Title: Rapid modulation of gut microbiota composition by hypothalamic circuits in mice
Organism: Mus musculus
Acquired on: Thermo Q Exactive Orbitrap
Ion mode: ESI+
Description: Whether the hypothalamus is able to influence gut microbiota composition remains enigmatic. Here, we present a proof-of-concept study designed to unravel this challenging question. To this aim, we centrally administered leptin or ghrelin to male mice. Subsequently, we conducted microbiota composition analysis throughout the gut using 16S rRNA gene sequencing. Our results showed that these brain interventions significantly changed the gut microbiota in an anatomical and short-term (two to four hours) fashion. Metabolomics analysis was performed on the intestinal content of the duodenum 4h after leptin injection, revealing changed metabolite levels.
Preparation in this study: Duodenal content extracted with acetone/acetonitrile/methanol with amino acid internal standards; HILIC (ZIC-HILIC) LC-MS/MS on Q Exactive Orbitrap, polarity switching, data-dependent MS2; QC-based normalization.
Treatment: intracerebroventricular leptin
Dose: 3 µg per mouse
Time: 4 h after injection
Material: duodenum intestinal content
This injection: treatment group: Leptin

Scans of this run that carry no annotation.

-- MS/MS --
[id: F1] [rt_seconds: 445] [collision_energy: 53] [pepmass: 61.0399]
#m/z (Th), Abund %
61.040, 100
61.084, 6

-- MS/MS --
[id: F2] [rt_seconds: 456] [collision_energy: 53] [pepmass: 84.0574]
#m/z (Th), Abund %
53.003, 42
56.050, 100
81.944, 34

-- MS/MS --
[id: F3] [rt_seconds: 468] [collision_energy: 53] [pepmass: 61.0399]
#m/z (Th), Abund %
60.823, 1
61.040, 100
61.084, 6

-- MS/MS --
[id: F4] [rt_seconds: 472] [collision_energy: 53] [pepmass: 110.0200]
#m/z (Th), Abund %
69.045, 30
92.004, 100
97.994, 14

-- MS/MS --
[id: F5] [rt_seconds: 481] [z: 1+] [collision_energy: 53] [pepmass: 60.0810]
#m/z (Th), Abund %
60.045, 1
60.081, 100

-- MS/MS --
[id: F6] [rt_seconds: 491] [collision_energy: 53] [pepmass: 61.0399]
#m/z (Th), Abund %
53.562, 3
55.512, 3
61.040, 100

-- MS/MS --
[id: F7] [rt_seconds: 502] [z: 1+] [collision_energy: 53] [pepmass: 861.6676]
#m/z (Th), Abund %
60.081, 48
104.107, 100
861.670, 33

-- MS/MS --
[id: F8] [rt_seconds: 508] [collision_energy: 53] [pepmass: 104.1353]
#m/z (Th), Abund %
58.065, 27
59.073, 5
60.081, 100

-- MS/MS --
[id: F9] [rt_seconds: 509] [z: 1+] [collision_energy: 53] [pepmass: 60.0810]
#m/z (Th), Abund %
60.045, 9
60.081, 100

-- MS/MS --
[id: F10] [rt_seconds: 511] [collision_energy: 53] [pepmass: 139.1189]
#m/z (Th), Abund %
92.110, 100

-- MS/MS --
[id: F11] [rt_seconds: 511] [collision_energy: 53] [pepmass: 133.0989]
#m/z (Th), Abund %
86.097, 22
87.100, 100

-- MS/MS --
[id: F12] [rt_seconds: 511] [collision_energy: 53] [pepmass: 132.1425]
#m/z (Th), Abund %
86.097, 100

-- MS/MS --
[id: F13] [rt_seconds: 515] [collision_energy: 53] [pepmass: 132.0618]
#m/z (Th), Abund %
86.097, 100

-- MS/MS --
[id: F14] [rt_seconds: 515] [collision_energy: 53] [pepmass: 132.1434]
#m/z (Th), Abund %
86.097, 100

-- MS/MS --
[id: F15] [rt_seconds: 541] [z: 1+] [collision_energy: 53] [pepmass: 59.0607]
#m/z (Th), Abund %
58.132, 100

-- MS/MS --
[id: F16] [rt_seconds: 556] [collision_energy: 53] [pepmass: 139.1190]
#m/z (Th), Abund %
74.087, 11
92.110, 100
104.117, 5

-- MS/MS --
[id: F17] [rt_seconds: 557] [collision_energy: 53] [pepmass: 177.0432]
#m/z (Th), Abund %
68.283, 14
77.745, 13
112.276, 14
119.035, 21
119.898, 13
136.062, 100

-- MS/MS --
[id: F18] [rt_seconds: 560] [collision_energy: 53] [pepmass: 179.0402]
#m/z (Th), Abund %
55.444, 34
57.529, 37
75.378, 37
92.003, 100
136.022, 56

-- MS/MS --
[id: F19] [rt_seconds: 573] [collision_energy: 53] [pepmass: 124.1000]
#m/z (Th), Abund %
59.068, 32
61.065, 5
77.091, 100

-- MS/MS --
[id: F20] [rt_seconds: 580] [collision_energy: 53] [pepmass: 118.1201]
#m/z (Th), Abund %
55.055, 25
57.058, 5
72.081, 100

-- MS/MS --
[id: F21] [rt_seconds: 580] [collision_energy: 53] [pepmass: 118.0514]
#m/z (Th), Abund %
55.055, 23
72.081, 100

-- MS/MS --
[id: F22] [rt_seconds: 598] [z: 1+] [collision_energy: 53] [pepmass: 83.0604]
#m/z (Th), Abund %
76.293, 61
83.060, 100

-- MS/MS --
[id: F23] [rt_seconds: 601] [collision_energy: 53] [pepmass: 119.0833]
#m/z (Th), Abund %
58.066, 75
59.069, 100
59.073, 30
60.070, 6
60.077, 48

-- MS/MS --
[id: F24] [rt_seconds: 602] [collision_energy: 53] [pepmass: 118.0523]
#m/z (Th), Abund %
58.066, 100
59.073, 46

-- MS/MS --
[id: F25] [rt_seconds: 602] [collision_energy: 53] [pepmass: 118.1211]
#m/z (Th), Abund %
58.065, 100
59.073, 41

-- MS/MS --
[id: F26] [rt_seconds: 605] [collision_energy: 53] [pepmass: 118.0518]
#m/z (Th), Abund %
58.066, 100
59.073, 46

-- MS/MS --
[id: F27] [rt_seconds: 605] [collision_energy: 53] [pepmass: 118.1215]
#m/z (Th), Abund %
58.066, 100
59.073, 46

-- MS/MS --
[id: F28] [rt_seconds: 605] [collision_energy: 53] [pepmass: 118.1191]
#m/z (Th), Abund %
58.066, 100
59.073, 43

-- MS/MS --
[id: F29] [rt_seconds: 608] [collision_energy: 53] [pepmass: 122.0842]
#m/z (Th), Abund %
75.076, 100
122.085, 18

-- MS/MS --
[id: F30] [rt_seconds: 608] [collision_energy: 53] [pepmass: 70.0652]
#m/z (Th), Abund %
68.050, 2
70.065, 100

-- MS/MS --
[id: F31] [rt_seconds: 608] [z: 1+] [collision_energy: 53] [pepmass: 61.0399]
#m/z (Th), Abund %
52.593, 7
58.285, 7
61.040, 100

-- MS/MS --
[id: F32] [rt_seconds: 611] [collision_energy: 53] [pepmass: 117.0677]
#m/z (Th), Abund %
70.065, 27
71.069, 100

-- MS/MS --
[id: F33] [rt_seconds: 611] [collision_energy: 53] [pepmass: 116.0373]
#m/z (Th), Abund %
70.065, 100

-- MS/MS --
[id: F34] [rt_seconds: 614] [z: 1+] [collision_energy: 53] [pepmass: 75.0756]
#m/z (Th), Abund %
51.973, 1
56.720, 2
57.046, 1
59.163, 2
73.060, 2
75.076, 100

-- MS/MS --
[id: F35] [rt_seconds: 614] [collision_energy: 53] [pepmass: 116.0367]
#m/z (Th), Abund %
70.065, 100

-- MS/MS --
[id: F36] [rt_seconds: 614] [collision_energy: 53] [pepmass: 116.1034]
#m/z (Th), Abund %
70.065, 100

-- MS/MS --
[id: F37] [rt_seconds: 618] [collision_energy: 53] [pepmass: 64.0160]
#m/z (Th), Abund %
53.148, 28
64.018, 100

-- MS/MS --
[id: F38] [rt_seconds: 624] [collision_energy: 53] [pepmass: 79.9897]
#m/z (Th), Abund %
60.209, 80
60.991, 85
63.333, 90
65.547, 86
72.801, 96
77.050, 100

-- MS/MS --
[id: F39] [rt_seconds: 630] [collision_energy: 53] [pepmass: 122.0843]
#m/z (Th), Abund %
75.076, 100
105.070, 5
122.085, 16

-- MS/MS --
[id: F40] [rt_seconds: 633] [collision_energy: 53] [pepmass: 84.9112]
#m/z (Th), Abund %
84.911, 100
